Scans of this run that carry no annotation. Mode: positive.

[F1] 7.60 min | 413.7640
Peak m/z = 125.000 132.106 176.059 184.075 194.069 231.083 256.020 274.028 311.296 312.301 317.179 318.188 335.193 336.195 341.237 359.249 411.251 412.256
Abund = 95 166 165 167 117 92 68 87 999 188 223 76 299 91 136 148 193 86

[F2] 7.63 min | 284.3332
Peak m/z = 176.060 284.332
Abund = 49 999

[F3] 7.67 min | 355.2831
Peak m/z = 123.116 124.999 184.073 297.282 303.185 317.182 321.199 335.193 338.378 355.283
Abund = 55 55 89 51 106 84 57 166 53 999

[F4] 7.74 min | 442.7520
Peak m/z = 86.099 125.001 155.007 163.019 173.017 181.025 184.074 213.048 219.053 231.057 241.087 243.055 251.075 325.311 326.313 387.146 405.157 419.261
Abund = 100 99 63 102 77 62 339 108 88 134 63 72 61 999 352 59 97 67

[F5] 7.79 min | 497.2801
Peak m/z = 173.019 184.074 299.115 311.299 322.350 323.349 371.749 398.353 441.214 442.225 478.332 494.363 495.322 497.280
Abund = 49 333 53 114 243 89 63 74 212 50 79 50 57 999

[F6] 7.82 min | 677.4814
Peak m/z = 184.074 185.077 677.481
Abund = 880 40 999

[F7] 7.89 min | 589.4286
Peak m/z = 125.002 129.055 184.075 311.297 312.296 391.181 393.195 409.188 411.203 419.260 435.763 437.272 478.329 479.330 506.361 507.365 519.259 589.429
Abund = 13 10 89 39 13 11 29 10 13 15 13 13 107 27 17 10 16 999

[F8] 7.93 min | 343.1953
Peak m/z = 105.000 147.000 171.036 183.033 193.055 195.072 201.044 202.051 207.059 211.067 215.061 229.077 241.075 250.091 263.094 265.145 281.109 343.196
Abund = 28 28 23 27 27 20 33 26 29 67 22 45 20 22 26 21 30 999

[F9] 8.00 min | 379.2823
Peak m/z = 131.001 149.016 319.195 337.203 339.227 357.233 376.313 379.282
Abund = 52 65 63 116 118 61 70 999

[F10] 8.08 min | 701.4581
Peak m/z = 86.096 146.982 184.074 311.296 312.300 333.201 335.217 350.305 389.231 391.245 517.387 518.392 641.378 642.381 643.380 698.425 699.443 701.458
Abund = 17 37 237 27 40 24 39 18 18 26 130 38 93 46 14 16 51 999

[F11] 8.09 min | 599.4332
Peak m/z = 184.076 319.196 337.206 338.209 339.212 355.216 478.327 506.359 507.363
Abund = 40 216 999 209 46 117 46 82 34

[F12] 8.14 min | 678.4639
Peak m/z = 184.074 185.076 495.398 678.458
Abund = 999 48 39 272

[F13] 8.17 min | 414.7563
Peak m/z = 86.098 125.003 163.014 184.073 243.092 283.265 311.294 312.298 325.314 339.221 351.183 352.189 369.194 412.378
Abund = 57 35 55 60 31 32 999 264 35 31 117 35 75 85

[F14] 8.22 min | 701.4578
Peak m/z = 184.073 185.077 311.295 312.301 313.300 333.203 335.222 389.228 390.236 698.653 699.441 701.456
Abund = 294 33 101 104 56 62 26 47 28 35 778 999

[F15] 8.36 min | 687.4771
Peak m/z = 184.074 335.219 391.246 684.440 685.461 685.962 687.477
Abund = 143 68 47 25 594 122 999

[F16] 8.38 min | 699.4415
Peak m/z = 184.075 311.294 312.297 333.203 334.207 389.228 696.646 697.449 697.648 699.441
Abund = 57 576 128 72 20 59 126 21 64 999

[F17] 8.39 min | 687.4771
Peak m/z = 184.074 317.205 335.220 391.247 684.449 685.461 685.961 687.478
Abund = 91 27 48 37 39 595 110 999

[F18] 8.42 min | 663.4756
Peak m/z = 184.073 306.275 311.261 311.293 353.228 354.233 377.242 378.248 379.249 381.298 382.302 383.296 409.255 660.372 660.450 661.378 661.465 663.476
Abund = 29 20 10 6 38 17 33 47 7 122 25 6 26 9 22 15 59 999

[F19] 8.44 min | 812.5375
Peak m/z = 86.097 146.982 184.074 185.077 627.457 629.472 630.476 631.480 753.464 754.468 755.470 810.523 810.595 812.538
Abund = 77 91 775 38 40 999 391 88 930 417 101 36 35 715

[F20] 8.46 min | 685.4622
Peak m/z = 184.074 311.295 312.294 317.208 333.204 335.215 353.230 373.234 375.247 389.225 391.246 398.363 619.414 682.441 682.629 683.446 683.634 685.462
Abund = 75 53 17 39 18 29 19 21 9 12 40 30 9 15 33 42 13 999

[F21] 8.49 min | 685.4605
Peak m/z = 184.074 311.294 312.300 317.210 319.221 333.205 335.216 337.275 353.231 373.234 389.223 391.245 398.359 682.441 682.634 683.442 683.636 685.461
Abund = 70 44 13 26 13 24 32 12 34 21 15 45 15 15 24 39 11 999

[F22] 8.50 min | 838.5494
Peak m/z = 86.096 146.981 184.073 185.077 652.457 653.472 654.475 655.487 656.490 657.499 777.463 778.466 779.479 780.478 781.494 836.538 838.554
Abund = 35 33 999 58 33 146 69 212 95 41 195 83 193 98 42 167 249

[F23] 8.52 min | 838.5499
Peak m/z = 86.097 184.073 185.074 653.471 654.474 655.487 656.491 657.502 777.462 778.467 779.478 780.482 781.486 836.535 838.551
Abund = 48 999 52 140 50 274 114 33 153 75 251 117 43 128 325

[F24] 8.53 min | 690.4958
Peak m/z = 184.072 335.219 337.273 353.229 354.228 381.293 409.256 410.254 686.466 687.473 688.476 690.494
Abund = 99 29 29 153 21 27 108 20 29 455 185 999

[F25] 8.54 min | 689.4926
Peak m/z = 184.073 318.211 335.218 353.229 354.236 391.244 409.255 685.461 686.465 687.468 689.492
Abund = 37 14 20 55 18 22 43 24 375 226 999

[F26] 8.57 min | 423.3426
Peak m/z = 124.998 163.015 184.073 240.917 421.231 423.344
Abund = 51 70 190 65 54 999

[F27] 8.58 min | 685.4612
Peak m/z = 184.074 311.294 312.300 317.207 333.198 335.218 337.272 353.233 373.232 389.230 398.357 399.360 409.254 545.345 682.629 683.445 683.629 685.461
Abund = 39 50 15 32 25 15 11 24 16 25 18 10 10 10 14 219 22 999

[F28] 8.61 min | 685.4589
Peak m/z = 184.074 311.294 312.297 317.208 333.200 335.217 353.227 373.233 374.238 375.246 389.227 391.250 398.361 682.630 683.444 683.638 685.460
Abund = 31 84 18 66 62 35 34 62 15 16 43 17 26 37 499 33 999

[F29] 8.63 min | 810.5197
Peak m/z = 146.982 184.073 185.077 627.455 628.460 629.466 751.448 752.451 753.460 810.522
Abund = 35 999 40 207 80 46 143 63 46 156

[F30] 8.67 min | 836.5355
Peak m/z = 86.096 146.982 184.073 185.076 653.471 654.473 655.481 656.488 776.587 777.462 778.466 779.474 780.480 834.576 836.535
Abund = 52 41 999 65 337 165 128 30 43 333 150 116 50 51 279

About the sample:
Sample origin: Mus musculus
MS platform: impact
Preparation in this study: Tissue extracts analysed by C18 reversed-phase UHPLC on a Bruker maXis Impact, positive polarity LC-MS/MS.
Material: uterus
Treatment: GBS colonization
Method: C18 RP-UHPLC positive maXis Impact
MassIVE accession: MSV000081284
